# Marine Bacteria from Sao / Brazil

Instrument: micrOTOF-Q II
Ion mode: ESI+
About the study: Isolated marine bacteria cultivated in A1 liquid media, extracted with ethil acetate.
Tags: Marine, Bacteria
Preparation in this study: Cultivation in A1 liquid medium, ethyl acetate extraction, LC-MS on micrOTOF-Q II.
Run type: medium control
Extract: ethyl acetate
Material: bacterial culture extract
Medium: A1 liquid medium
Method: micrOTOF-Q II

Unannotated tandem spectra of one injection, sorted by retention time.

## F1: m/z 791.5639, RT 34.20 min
<peaks>
MZ: 130.158; height: 10000
MZ: 791.568; height: 1726
MZ: 131.160; height: 1187
MZ: 784.035; height: 572
MZ: 341.337; height: 518
MZ: 133.088; height: 391
MZ: 783.565; height: 328
MZ: 783.055; height: 309
MZ: 385.381; height: 293
MZ: 421.830; height: 269
</peaks>

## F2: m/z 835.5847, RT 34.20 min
<peaks>
MZ: 835.577; height: 10000
MZ: 333.176; height: 5938
MZ: 375.207; height: 5679
MZ: 485.344; height: 5420
MZ: 133.086; height: 4968
MZ: 442.249; height: 4968
MZ: 341.351; height: 4451
MZ: 463.264; height: 4451
MZ: 421.225; height: 3936
MZ: 290.721; height: 3806
</peaks>

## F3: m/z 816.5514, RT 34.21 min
<peaks>
MZ: 341.338; height: 10000
MZ: 276.158; height: 6211
MZ: 816.549; height: 6211
MZ: 343.326; height: 5264
MZ: 385.353; height: 5264
MZ: 474.295; height: 4526
MZ: 499.340; height: 4421
MZ: 616.369; height: 4421
MZ: 333.209; height: 4316
MZ: 107.083; height: 4211
</peaks>

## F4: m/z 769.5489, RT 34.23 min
<peaks>
MZ: 769.544; height: 10000
MZ: 355.797; height: 1998
MZ: 761.035; height: 1865
MZ: 133.083; height: 1824
MZ: 762.030; height: 1783
MZ: 761.552; height: 1433
MZ: 763.512; height: 1364
MZ: 341.342; height: 1224
MZ: 385.357; height: 944
MZ: 605.503; height: 938
</peaks>

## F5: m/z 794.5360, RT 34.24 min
<peaks>
MZ: 130.156; height: 10000
MZ: 363.304; height: 8999
MZ: 377.213; height: 7219
MZ: 333.182; height: 4271
MZ: 341.323; height: 4231
MZ: 380.342; height: 4191
MZ: 276.157; height: 3858
MZ: 786.523; height: 3111
MZ: 531.389; height: 2863
MZ: 787.424; height: 2696
</peaks>

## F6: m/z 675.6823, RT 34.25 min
<peaks>
MZ: 338.338; height: 10000
MZ: 339.343; height: 3047
MZ: 663.456; height: 1177
MZ: 321.316; height: 948
MZ: 383.139; height: 448
MZ: 607.385; height: 320
MZ: 303.303; height: 303
MZ: 439.199; height: 303
MZ: 340.339; height: 282
MZ: 495.274; height: 234
</peaks>

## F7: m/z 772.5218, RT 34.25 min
<peaks>
MZ: 772.528; height: 10000
MZ: 377.212; height: 2820
MZ: 336.251; height: 2446
MZ: 513.403; height: 2150
MZ: 380.271; height: 2111
MZ: 333.186; height: 1932
MZ: 341.346; height: 1538
MZ: 683.392; height: 1538
MZ: 385.404; height: 1460
MZ: 512.848; height: 1420
</peaks>

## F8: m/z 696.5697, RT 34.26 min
<peaks>
MZ: 679.531; height: 10000
MZ: 680.530; height: 5385
MZ: 415.254; height: 3981
MZ: 311.292; height: 1534
MZ: 309.276; height: 1170
MZ: 416.256; height: 1137
MZ: 397.238; height: 966
MZ: 397.367; height: 923
MZ: 117.090; height: 901
MZ: 357.324; height: 826
</peaks>

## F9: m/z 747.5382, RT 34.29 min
<peaks>
MZ: 747.531; height: 10000
MZ: 739.017; height: 3179
MZ: 739.516; height: 3020
MZ: 740.027; height: 1857
MZ: 385.365; height: 1761
MZ: 341.342; height: 1755
MZ: 295.689; height: 1378
MZ: 355.791; height: 959
MZ: 741.483; height: 937
MZ: 133.086; height: 933
</peaks>

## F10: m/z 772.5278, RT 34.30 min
<peaks>
MZ: 772.528; height: 10000
MZ: 371.100; height: 1906
MZ: 133.079; height: 1813
MZ: 764.501; height: 1702
MZ: 763.498; height: 1655
MZ: 341.335; height: 1425
MZ: 763.987; height: 1342
MZ: 513.388; height: 1259
MZ: 358.264; height: 1091
MZ: 336.255; height: 1073
</peaks>

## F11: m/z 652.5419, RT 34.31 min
<peaks>
MZ: 635.513; height: 10000
MZ: 652.537; height: 7114
MZ: 371.228; height: 6875
MZ: 636.506; height: 5181
MZ: 579.322; height: 3621
MZ: 595.360; height: 1925
MZ: 311.286; height: 1438
MZ: 580.324; height: 1396
MZ: 637.396; height: 1289
MZ: 596.351; height: 1050
</peaks>

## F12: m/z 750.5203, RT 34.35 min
<peaks>
MZ: 748.035; height: 10000
MZ: 750.510; height: 9087
MZ: 747.531; height: 5176
MZ: 748.530; height: 4263
MZ: 341.338; height: 2542
MZ: 739.514; height: 2491
MZ: 385.366; height: 2028
MZ: 133.083; height: 1981
MZ: 741.487; height: 1600
MZ: 740.026; height: 1538
</peaks>

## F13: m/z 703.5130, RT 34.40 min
<peaks>
MZ: 703.506; height: 10000
MZ: 694.991; height: 4858
MZ: 341.338; height: 4724
MZ: 695.488; height: 3774
MZ: 385.366; height: 3230
MZ: 133.086; height: 2246
MZ: 695.990; height: 2175
MZ: 663.452; height: 1953
MZ: 342.339; height: 1722
MZ: 355.792; height: 1655
</peaks>

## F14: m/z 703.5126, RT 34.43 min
<peaks>
MZ: 703.507; height: 10000
MZ: 694.990; height: 6250
MZ: 695.491; height: 4868
MZ: 341.338; height: 3979
MZ: 133.085; height: 3962
MZ: 385.362; height: 2568
MZ: 355.793; height: 2196
MZ: 695.989; height: 2111
MZ: 568.848; height: 1957
MZ: 353.210; height: 1637
</peaks>

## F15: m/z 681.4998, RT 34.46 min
<peaks>
MZ: 663.449; height: 10000
MZ: 681.498; height: 9580
MZ: 133.084; height: 7021
MZ: 673.484; height: 6729
MZ: 672.983; height: 6621
MZ: 385.366; height: 6196
MZ: 341.341; height: 6133
MZ: 664.450; height: 6006
MZ: 495.264; height: 4802
MZ: 383.140; height: 2993
</peaks>

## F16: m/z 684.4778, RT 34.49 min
<peaks>
MZ: 684.480; height: 10000
MZ: 681.989; height: 7218
MZ: 341.338; height: 5931
MZ: 673.486; height: 5007
MZ: 675.457; height: 4879
MZ: 682.513; height: 4457
MZ: 385.365; height: 4052
MZ: 336.250; height: 3817
MZ: 133.087; height: 3682
MZ: 421.242; height: 2763
</peaks>

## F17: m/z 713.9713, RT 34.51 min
<peaks>
MZ: 711.448; height: 10000
MZ: 699.537; height: 6831
MZ: 573.406; height: 5698
MZ: 713.977; height: 3147
MZ: 366.249; height: 2922
MZ: 284.140; height: 2654
MZ: 700.532; height: 2612
MZ: 705.500; height: 2593
MZ: 353.212; height: 2532
MZ: 326.328; height: 2428
</peaks>

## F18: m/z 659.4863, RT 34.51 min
<peaks>
MZ: 341.341; height: 10000
MZ: 645.453; height: 8965
MZ: 385.366; height: 6616
MZ: 441.267; height: 4514
MZ: 650.972; height: 3918
MZ: 651.468; height: 3867
MZ: 329.258; height: 3804
MZ: 133.083; height: 3689
MZ: 265.161; height: 3491
MZ: 377.209; height: 3345
</peaks>

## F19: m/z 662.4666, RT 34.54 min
<peaks>
MZ: 662.462; height: 10000
MZ: 645.449; height: 9087
MZ: 133.087; height: 7124
MZ: 341.340; height: 6602
MZ: 254.141; height: 5098
MZ: 385.363; height: 4731
MZ: 358.265; height: 4192
MZ: 653.444; height: 4109
MZ: 659.988; height: 3708
MZ: 421.233; height: 3579
</peaks>

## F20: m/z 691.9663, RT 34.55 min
<peaks>
MZ: 689.514; height: 10000
MZ: 353.217; height: 8941
MZ: 683.943; height: 6588
MZ: 349.251; height: 4811
MZ: 291.214; height: 3890
MZ: 342.343; height: 3890
MZ: 341.354; height: 3652
MZ: 262.187; height: 3616
MZ: 297.310; height: 3616
MZ: 328.753; height: 3345
</peaks>

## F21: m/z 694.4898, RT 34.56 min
<peaks>
MZ: 679.519; height: 10000
MZ: 692.471; height: 7505
MZ: 447.284; height: 6983
MZ: 133.086; height: 6374
MZ: 691.971; height: 4724
MZ: 389.245; height: 4318
MZ: 291.207; height: 3680
MZ: 680.550; height: 3595
MZ: 675.445; height: 3448
MZ: 691.497; height: 3448
</peaks>

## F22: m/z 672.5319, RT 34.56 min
<peaks>
MZ: 529.378; height: 10000
MZ: 672.532; height: 9590
MZ: 655.499; height: 8394
MZ: 656.517; height: 5400
MZ: 670.519; height: 4944
MZ: 530.371; height: 3811
MZ: 309.188; height: 3291
MZ: 341.349; height: 3167
MZ: 670.953; height: 1685
MZ: 274.179; height: 1654
</peaks>

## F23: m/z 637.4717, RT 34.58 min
<peaks>
MZ: 429.319; height: 10000
MZ: 385.363; height: 8203
MZ: 133.083; height: 6753
MZ: 341.341; height: 6470
MZ: 265.158; height: 3223
MZ: 634.457; height: 3115
MZ: 309.201; height: 2969
MZ: 336.261; height: 2915
MZ: 377.208; height: 2864
MZ: 327.206; height: 2744
</peaks>

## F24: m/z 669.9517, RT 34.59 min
<peaks>
MZ: 529.377; height: 10000
MZ: 667.430; height: 9478
MZ: 668.430; height: 8706
MZ: 655.510; height: 6060
MZ: 669.950; height: 4172
MZ: 341.340; height: 3279
MZ: 397.237; height: 3018
MZ: 262.130; height: 2177
MZ: 366.245; height: 2177
MZ: 661.464; height: 2039
</peaks>

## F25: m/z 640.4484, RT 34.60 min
<peaks>
MZ: 429.315; height: 10000
MZ: 341.342; height: 8896
MZ: 276.147; height: 7451
MZ: 640.458; height: 6816
MZ: 133.085; height: 6333
MZ: 336.260; height: 5649
MZ: 385.362; height: 4976
MZ: 377.215; height: 4951
MZ: 637.962; height: 4856
MZ: 297.315; height: 4651
</peaks>

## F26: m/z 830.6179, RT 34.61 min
<peaks>
MZ: 661.952; height: 10000
MZ: 662.436; height: 8844
MZ: 385.328; height: 7881
MZ: 814.586; height: 6537
MZ: 660.469; height: 6344
MZ: 284.222; height: 5285
MZ: 651.454; height: 4904
MZ: 371.102; height: 4615
MZ: 97.099; height: 4518
MZ: 356.264; height: 4422
</peaks>

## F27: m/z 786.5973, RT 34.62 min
<peaks>
MZ: 786.596; height: 10000
MZ: 103.039; height: 1752
MZ: 769.565; height: 742
MZ: 283.260; height: 485
MZ: 311.315; height: 312
MZ: 601.410; height: 312
MZ: 731.402; height: 296
MZ: 751.574; height: 284
MZ: 770.544; height: 284
MZ: 386.344; height: 268
</peaks>

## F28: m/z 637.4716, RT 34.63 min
<peaks>
MZ: 341.340; height: 10000
MZ: 133.086; height: 6685
MZ: 385.369; height: 6616
MZ: 429.318; height: 4897
MZ: 628.955; height: 4827
MZ: 502.813; height: 4502
MZ: 629.449; height: 4216
MZ: 265.163; height: 3386
MZ: 635.391; height: 2993
MZ: 355.789; height: 2952
</peaks>

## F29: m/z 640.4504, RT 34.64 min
<peaks>
MZ: 341.340; height: 10000
MZ: 133.084; height: 9007
MZ: 640.451; height: 8719
MZ: 385.368; height: 7775
MZ: 631.433; height: 5521
MZ: 505.291; height: 5391
MZ: 429.323; height: 5065
MZ: 377.214; height: 4764
MZ: 637.967; height: 4216
MZ: 254.137; height: 4121
</peaks>

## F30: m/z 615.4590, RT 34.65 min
<peaks>
MZ: 601.427; height: 10000
MZ: 341.337; height: 8450
MZ: 613.438; height: 8097
MZ: 265.165; height: 6689
MZ: 254.141; height: 4990
MZ: 309.190; height: 4823
MZ: 385.366; height: 4235
MZ: 133.085; height: 3899
MZ: 117.085; height: 3249
MZ: 353.213; height: 3166
</peaks>

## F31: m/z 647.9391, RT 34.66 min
<peaks>
MZ: 645.482; height: 10000
MZ: 102.127; height: 7427
MZ: 341.337; height: 6929
MZ: 265.164; height: 5615
MZ: 262.135; height: 4277
MZ: 633.425; height: 3359
MZ: 613.485; height: 2546
MZ: 309.185; height: 2362
MZ: 385.344; height: 2362
MZ: 328.160; height: 2205
</peaks>

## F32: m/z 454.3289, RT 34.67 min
<peaks>
MZ: 454.328; height: 10000
MZ: 325.177; height: 5591
MZ: 452.420; height: 1353
MZ: 291.195; height: 1277
MZ: 326.184; height: 774
MZ: 327.172; height: 755
MZ: 372.246; height: 654
MZ: 128.140; height: 395
MZ: 275.171; height: 293
MZ: 293.203; height: 259
</peaks>

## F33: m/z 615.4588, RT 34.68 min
<peaks>
MZ: 341.339; height: 10000
MZ: 133.084; height: 8571
MZ: 601.419; height: 7272
MZ: 353.216; height: 4744
MZ: 385.364; height: 3746
MZ: 309.193; height: 3641
MZ: 117.088; height: 3243
MZ: 377.211; height: 3236
MZ: 297.309; height: 3080
MZ: 397.239; height: 2975
</peaks>

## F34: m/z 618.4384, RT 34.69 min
<peaks>
MZ: 601.420; height: 10000
MZ: 133.086; height: 9023
MZ: 618.444; height: 8062
MZ: 615.446; height: 7856
MZ: 377.216; height: 6270
MZ: 616.437; height: 6260
MZ: 341.342; height: 6147
MZ: 609.410; height: 6055
MZ: 421.239; height: 5264
MZ: 276.161; height: 4893
</peaks>

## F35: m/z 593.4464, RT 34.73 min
<peaks>
MZ: 341.338; height: 10000
MZ: 353.219; height: 6519
MZ: 512.408; height: 5669
MZ: 385.362; height: 4792
MZ: 133.086; height: 4644
MZ: 421.235; height: 4629
MZ: 517.368; height: 4404
MZ: 591.340; height: 3958
MZ: 283.173; height: 3943
MZ: 495.377; height: 3572
</peaks>

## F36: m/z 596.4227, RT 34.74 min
<peaks>
MZ: 517.371; height: 10000
MZ: 341.334; height: 4211
MZ: 518.364; height: 4167
MZ: 569.302; height: 3899
MZ: 542.359; height: 3677
MZ: 117.089; height: 3442
MZ: 377.221; height: 3252
MZ: 421.236; height: 2827
MZ: 543.347; height: 2705
MZ: 333.181; height: 2546
</peaks>

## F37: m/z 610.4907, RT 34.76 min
<peaks>
MZ: 610.483; height: 10000
MZ: 341.178; height: 4270
MZ: 429.311; height: 4211
MZ: 593.465; height: 2988
MZ: 594.468; height: 2467
MZ: 103.039; height: 2444
MZ: 554.200; height: 1791
MZ: 341.344; height: 1649
MZ: 342.350; height: 1614
MZ: 295.169; height: 1519
</peaks>

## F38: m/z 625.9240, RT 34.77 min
<peaks>
MZ: 485.342; height: 10000
MZ: 623.401; height: 7061
MZ: 624.403; height: 4236
MZ: 611.476; height: 2620
MZ: 486.354; height: 1973
MZ: 612.500; height: 1304
MZ: 347.248; height: 1226
MZ: 359.196; height: 806
MZ: 609.468; height: 580
MZ: 573.448; height: 551
</peaks>

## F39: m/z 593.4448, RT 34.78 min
<peaks>
MZ: 133.083; height: 10000
MZ: 341.338; height: 8218
MZ: 385.363; height: 6973
MZ: 377.217; height: 3916
MZ: 117.091; height: 3901
MZ: 569.313; height: 3650
MZ: 309.196; height: 3616
MZ: 297.315; height: 3264
MZ: 327.195; height: 3142
MZ: 265.167; height: 3020
</peaks>

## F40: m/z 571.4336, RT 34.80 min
<peaks>
MZ: 133.083; height: 10000
MZ: 385.363; height: 9042
MZ: 341.341; height: 8121
MZ: 569.308; height: 7705
MZ: 557.389; height: 5219
MZ: 309.192; height: 5095
MZ: 441.291; height: 4854
MZ: 569.449; height: 4854
MZ: 463.249; height: 4485
MZ: 371.218; height: 4170
</peaks>

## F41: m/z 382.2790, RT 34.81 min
<peaks>
MZ: 382.276; height: 10000
MZ: 126.035; height: 1782
MZ: 99.023; height: 523
MZ: 380.322; height: 242
MZ: 97.012; height: 123
MZ: 127.036; height: 59
MZ: 109.094; height: 52
</peaks>

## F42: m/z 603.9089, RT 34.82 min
<peaks>
MZ: 601.479; height: 10000
MZ: 102.129; height: 8262
MZ: 432.295; height: 2637
MZ: 341.334; height: 2527
MZ: 585.284; height: 2500
MZ: 309.180; height: 2365
MZ: 547.314; height: 2336
MZ: 596.414; height: 2174
MZ: 549.222; height: 2010
MZ: 353.223; height: 1957
</peaks>

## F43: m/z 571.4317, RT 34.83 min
<peaks>
MZ: 133.083; height: 10000
MZ: 341.346; height: 8813
MZ: 569.321; height: 6587
MZ: 377.210; height: 4780
MZ: 309.186; height: 4443
MZ: 353.213; height: 4333
MZ: 385.362; height: 3997
MZ: 397.240; height: 3896
MZ: 547.327; height: 3523
MZ: 421.245; height: 3503
</peaks>

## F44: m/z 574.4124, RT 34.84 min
<peaks>
MZ: 377.218; height: 10000
MZ: 133.087; height: 8589
MZ: 569.309; height: 8540
MZ: 421.240; height: 6978
MZ: 341.344; height: 6646
MZ: 557.399; height: 6167
MZ: 385.367; height: 4778
MZ: 265.160; height: 4373
MZ: 439.251; height: 4250
MZ: 309.195; height: 3784
</peaks>

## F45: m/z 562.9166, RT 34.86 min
<peaks>
MZ: 560.515; height: 10000
MZ: 561.389; height: 4418
MZ: 283.177; height: 2500
MZ: 517.320; height: 1803
MZ: 305.142; height: 1715
MZ: 532.330; height: 1686
MZ: 341.342; height: 1599
MZ: 487.335; height: 1599
MZ: 407.333; height: 1512
MZ: 531.343; height: 1482
</peaks>

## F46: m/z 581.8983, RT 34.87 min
<peaks>
MZ: 441.320; height: 10000
MZ: 579.375; height: 2891
MZ: 580.381; height: 1417
MZ: 442.326; height: 1196
MZ: 567.459; height: 1071
MZ: 315.176; height: 1044
MZ: 316.173; height: 850
MZ: 579.590; height: 828
MZ: 291.231; height: 627
MZ: 121.062; height: 519
</peaks>

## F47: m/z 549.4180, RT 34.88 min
<peaks>
MZ: 451.360; height: 10000
MZ: 547.333; height: 3486
MZ: 452.359; height: 3330
MZ: 133.086; height: 2839
MZ: 473.345; height: 2812
MZ: 298.344; height: 2285
MZ: 469.379; height: 1786
MZ: 546.493; height: 1665
MZ: 385.367; height: 1630
MZ: 342.343; height: 1602
</peaks>

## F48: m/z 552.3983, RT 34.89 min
<peaks>
MZ: 473.345; height: 10000
MZ: 550.623; height: 7437
MZ: 474.344; height: 2034
MZ: 133.083; height: 1987
MZ: 525.281; height: 1460
MZ: 333.184; height: 1276
MZ: 285.279; height: 1145
MZ: 341.345; height: 1037
MZ: 429.294; height: 1005
MZ: 377.219; height: 943
</peaks>

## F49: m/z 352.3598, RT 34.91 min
<peaks>
MZ: 270.281; height: 10000
MZ: 350.295; height: 6542
MZ: 105.066; height: 2156
MZ: 279.185; height: 1956
MZ: 306.207; height: 1479
MZ: 312.348; height: 1379
MZ: 323.195; height: 1128
MZ: 224.145; height: 1078
MZ: 114.099; height: 978
MZ: 271.277; height: 978
</peaks>

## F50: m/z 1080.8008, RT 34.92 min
<peaks>
MZ: 1080.796; height: 10000
MZ: 117.089; height: 228
MZ: 1063.747; height: 197
MZ: 133.099; height: 186
MZ: 1064.778; height: 183
MZ: 858.680; height: 171
MZ: 473.348; height: 124
MZ: 324.051; height: 121
MZ: 111.118; height: 114
MZ: 1025.109; height: 114
</peaks>

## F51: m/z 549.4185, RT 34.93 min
<peaks>
MZ: 133.083; height: 10000
MZ: 451.363; height: 7524
MZ: 341.337; height: 3589
MZ: 385.365; height: 3135
MZ: 547.343; height: 3047
MZ: 473.343; height: 2798
MZ: 452.364; height: 2686
MZ: 309.186; height: 2537
MZ: 525.287; height: 2466
MZ: 265.162; height: 2419
</peaks>

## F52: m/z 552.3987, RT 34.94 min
<peaks>
MZ: 473.342; height: 10000
MZ: 550.622; height: 8232
MZ: 133.082; height: 3286
MZ: 474.344; height: 3135
MZ: 377.213; height: 2423
MZ: 525.290; height: 2092
MZ: 341.345; height: 1632
MZ: 333.183; height: 1421
MZ: 547.330; height: 1331
MZ: 283.182; height: 1266
</peaks>

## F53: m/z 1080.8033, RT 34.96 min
<peaks>
MZ: 1080.798; height: 10000
MZ: 133.086; height: 649
MZ: 473.345; height: 201
MZ: 1063.786; height: 163
MZ: 117.093; height: 146
MZ: 95.059; height: 139
MZ: 309.181; height: 129
MZ: 982.600; height: 129
MZ: 297.324; height: 125
MZ: 1064.808; height: 125
</peaks>

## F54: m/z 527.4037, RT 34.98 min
<peaks>
MZ: 133.083; height: 10000
MZ: 525.287; height: 9850
MZ: 525.524; height: 7847
MZ: 309.189; height: 7417
MZ: 384.242; height: 6610
MZ: 327.197; height: 6108
MZ: 353.207; height: 5075
MZ: 341.343; height: 4700
MZ: 527.411; height: 4457
MZ: 524.518; height: 4438
</peaks>

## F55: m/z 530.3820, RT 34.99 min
<peaks>
MZ: 525.292; height: 10000
MZ: 377.210; height: 6084
MZ: 528.465; height: 4893
MZ: 481.254; height: 4272
MZ: 421.244; height: 3762
MZ: 503.297; height: 3235
MZ: 133.090; height: 3018
MZ: 375.199; height: 2864
MZ: 341.345; height: 2739
MZ: 474.307; height: 2693
</peaks>

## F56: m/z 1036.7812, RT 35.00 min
<peaks>
MZ: 1036.771; height: 10000
MZ: 133.087; height: 383
MZ: 1020.734; height: 202
MZ: 1019.730; height: 188
MZ: 117.092; height: 144
MZ: 115.069; height: 137
MZ: 131.074; height: 79
MZ: 177.109; height: 63
MZ: 113.059; height: 62
MZ: 341.336; height: 60
</peaks>

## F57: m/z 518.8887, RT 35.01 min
<peaks>
MZ: 517.379; height: 10000
MZ: 516.447; height: 4740
MZ: 288.082; height: 2338
MZ: 503.307; height: 1851
MZ: 109.103; height: 942
MZ: 465.202; height: 942
MZ: 303.192; height: 877
MZ: 391.358; height: 844
MZ: 170.122; height: 812
MZ: 300.157; height: 779
</peaks>

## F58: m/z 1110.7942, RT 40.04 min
<peaks>
MZ: 430.912; height: 10000
MZ: 838.837; height: 3857
MZ: 566.886; height: 2937
MZ: 702.859; height: 2395
MZ: 158.962; height: 1191
MZ: 839.835; height: 692
MZ: 431.916; height: 545
MZ: 974.807; height: 449
MZ: 294.939; height: 447
MZ: 703.867; height: 313
</peaks>

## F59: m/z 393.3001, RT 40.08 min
<peaks>
MZ: 301.140; height: 10000
MZ: 289.182; height: 3204
MZ: 96.079; height: 3126
MZ: 391.309; height: 3048
MZ: 281.181; height: 2734
MZ: 99.948; height: 2422
MZ: 149.026; height: 2266
MZ: 293.167; height: 2266
MZ: 325.925; height: 2110
MZ: 302.155; height: 1875
</peaks>

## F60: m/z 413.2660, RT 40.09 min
<peaks>
MZ: 413.267; height: 10000
MZ: 301.139; height: 1975
MZ: 279.136; height: 508
MZ: 299.156; height: 451
MZ: 144.046; height: 440
MZ: 271.137; height: 406
MZ: 278.202; height: 406
MZ: 291.189; height: 406
MZ: 300.897; height: 384
MZ: 314.139; height: 361
</peaks>

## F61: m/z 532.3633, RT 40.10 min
<peaks>
MZ: 435.364; height: 10000
MZ: 399.211; height: 6576
MZ: 425.208; height: 5493
MZ: 330.178; height: 4143
MZ: 263.159; height: 3963
MZ: 485.379; height: 3875
MZ: 413.254; height: 3784
MZ: 341.295; height: 3604
MZ: 348.360; height: 3604
MZ: 419.214; height: 3604
</peaks>

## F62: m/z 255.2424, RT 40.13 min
<peaks>
MZ: 130.160; height: 10000
MZ: 131.167; height: 4429
MZ: 93.060; height: 2333
MZ: 123.112; height: 1761
MZ: 117.954; height: 1666
MZ: 131.094; height: 1666
MZ: 175.179; height: 714
MZ: 118.068; height: 428
MZ: 109.096; height: 333
MZ: 133.057; height: 286
</peaks>

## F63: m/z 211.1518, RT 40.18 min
<peaks>
MZ: 115.051; height: 10000
MZ: 140.046; height: 2942
MZ: 114.089; height: 1517
MZ: 116.058; height: 1439
MZ: 98.055; height: 1362
MZ: 106.061; height: 1022
MZ: 107.072; height: 836
MZ: 97.078; height: 789
MZ: 89.034; height: 666
MZ: 142.059; height: 666
</peaks>

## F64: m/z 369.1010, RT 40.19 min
<peaks>
MZ: 158.965; height: 10000
MZ: 110.057; height: 9675
MZ: 329.167; height: 8385
MZ: 129.052; height: 7580
MZ: 101.074; height: 7095
MZ: 285.290; height: 7095
MZ: 285.010; height: 6775
MZ: 312.991; height: 6615
MZ: 105.065; height: 6130
MZ: 367.129; height: 5805
</peaks>

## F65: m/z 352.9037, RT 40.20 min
<peaks>
MZ: 351.264; height: 10000
MZ: 258.176; height: 7383
MZ: 288.949; height: 7383
MZ: 130.064; height: 6001
MZ: 265.049; height: 6001
MZ: 142.960; height: 5845
MZ: 333.095; height: 5693
MZ: 301.283; height: 5537
MZ: 294.206; height: 5229
MZ: 351.361; height: 5229
</peaks>

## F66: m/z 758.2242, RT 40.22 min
<peaks>
MZ: 503.104; height: 10000
MZ: 758.216; height: 7012
MZ: 299.063; height: 4692
MZ: 504.102; height: 3728
MZ: 430.092; height: 2881
MZ: 429.087; height: 2671
MZ: 359.032; height: 1969
MZ: 281.049; height: 1774
MZ: 505.099; height: 1536
MZ: 300.070; height: 1427
</peaks>

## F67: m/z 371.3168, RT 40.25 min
<peaks>
MZ: 329.178; height: 10000
MZ: 101.053; height: 8902
MZ: 129.049; height: 6241
MZ: 355.063; height: 4862
MZ: 111.052; height: 4678
MZ: 254.977; height: 4678
MZ: 369.394; height: 4678
MZ: 129.987; height: 3853
MZ: 153.074; height: 3853
MZ: 309.289; height: 3670
</peaks>

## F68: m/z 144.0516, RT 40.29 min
<peaks>
MZ: 112.019; height: 10000
MZ: 113.025; height: 8438
MZ: 116.052; height: 4609
MZ: 99.996; height: 3750
MZ: 118.053; height: 3438
MZ: 126.032; height: 2344
MZ: 112.099; height: 1797
MZ: 112.874; height: 1641
MZ: 51.924; height: 1328
MZ: 111.931; height: 1328
</peaks>

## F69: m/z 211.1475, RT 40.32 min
<peaks>
MZ: 115.055; height: 10000
MZ: 98.057; height: 6167
MZ: 114.089; height: 4077
MZ: 140.051; height: 1931
MZ: 109.071; height: 1503
MZ: 116.052; height: 1202
MZ: 99.089; height: 1159
MZ: 141.066; height: 829
MZ: 126.088; height: 744
MZ: 158.038; height: 744
</peaks>

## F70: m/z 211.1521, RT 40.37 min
<peaks>
MZ: 115.053; height: 10000
MZ: 98.056; height: 7812
MZ: 140.044; height: 1794
MZ: 133.073; height: 1495
MZ: 114.094; height: 1458
MZ: 153.063; height: 1365
MZ: 108.080; height: 1345
MZ: 99.061; height: 1140
MZ: 94.057; height: 1103
MZ: 183.149; height: 991
</peaks>

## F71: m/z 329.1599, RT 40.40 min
<peaks>
MZ: 327.080; height: 10000
MZ: 275.197; height: 7798
MZ: 119.081; height: 7627
MZ: 256.215; height: 6611
MZ: 268.252; height: 5425
MZ: 300.177; height: 5425
MZ: 267.090; height: 5254
MZ: 313.211; height: 4915
MZ: 265.071; height: 1017
MZ: 121.110; height: 847
</peaks>

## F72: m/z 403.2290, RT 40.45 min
<peaks>
MZ: 288.084; height: 10000
MZ: 139.000; height: 8110
MZ: 111.002; height: 7231
MZ: 94.020; height: 3987
MZ: 293.081; height: 3853
MZ: 164.088; height: 3647
MZ: 289.087; height: 3040
MZ: 330.017; height: 2905
MZ: 129.016; height: 2837
MZ: 270.081; height: 2771
</peaks>

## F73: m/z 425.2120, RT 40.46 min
<peaks>
MZ: 425.214; height: 10000
MZ: 365.190; height: 2063
MZ: 292.060; height: 313
MZ: 281.137; height: 287
MZ: 369.165; height: 255
MZ: 366.201; height: 205
MZ: 235.134; height: 129
MZ: 370.182; height: 118
MZ: 327.150; height: 113
MZ: 400.474; height: 103
</peaks>

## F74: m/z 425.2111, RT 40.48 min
<peaks>
MZ: 425.211; height: 10000
MZ: 365.190; height: 2052
MZ: 281.150; height: 390
MZ: 327.148; height: 221
MZ: 369.162; height: 192
MZ: 282.141; height: 187
MZ: 423.310; height: 175
MZ: 355.252; height: 166
MZ: 370.142; height: 166
MZ: 383.196; height: 144
</peaks>

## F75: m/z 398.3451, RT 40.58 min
<peaks>
MZ: 398.342; height: 10000
MZ: 341.250; height: 1980
MZ: 396.322; height: 1683
MZ: 291.201; height: 1617
MZ: 295.230; height: 1617
MZ: 301.245; height: 1584
MZ: 383.125; height: 1584
MZ: 299.118; height: 1519
MZ: 305.233; height: 1519
MZ: 301.135; height: 1420
</peaks>

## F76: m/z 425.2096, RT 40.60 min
<peaks>
MZ: 425.214; height: 10000
MZ: 365.193; height: 2249
MZ: 366.204; height: 439
MZ: 369.152; height: 332
MZ: 301.144; height: 318
MZ: 281.127; height: 268
MZ: 297.156; height: 182
MZ: 422.424; height: 182
MZ: 349.073; height: 175
MZ: 309.129; height: 171
</peaks>

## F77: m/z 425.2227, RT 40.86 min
<peaks>
MZ: 365.191; height: 10000
MZ: 366.195; height: 3400
MZ: 111.008; height: 1486
MZ: 281.144; height: 1315
MZ: 352.112; height: 1286
MZ: 101.057; height: 1200
MZ: 312.923; height: 1200
MZ: 329.061; height: 1200
MZ: 289.904; height: 1172
MZ: 367.300; height: 1172
</peaks>

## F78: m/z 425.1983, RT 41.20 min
<peaks>
MZ: 365.197; height: 10000
MZ: 366.187; height: 4592
MZ: 309.117; height: 1452
MZ: 98.056; height: 1124
MZ: 407.334; height: 1124
MZ: 116.102; height: 1031
MZ: 176.101; height: 1007
MZ: 423.349; height: 984
MZ: 308.061; height: 960
MZ: 111.053; height: 914
</peaks>
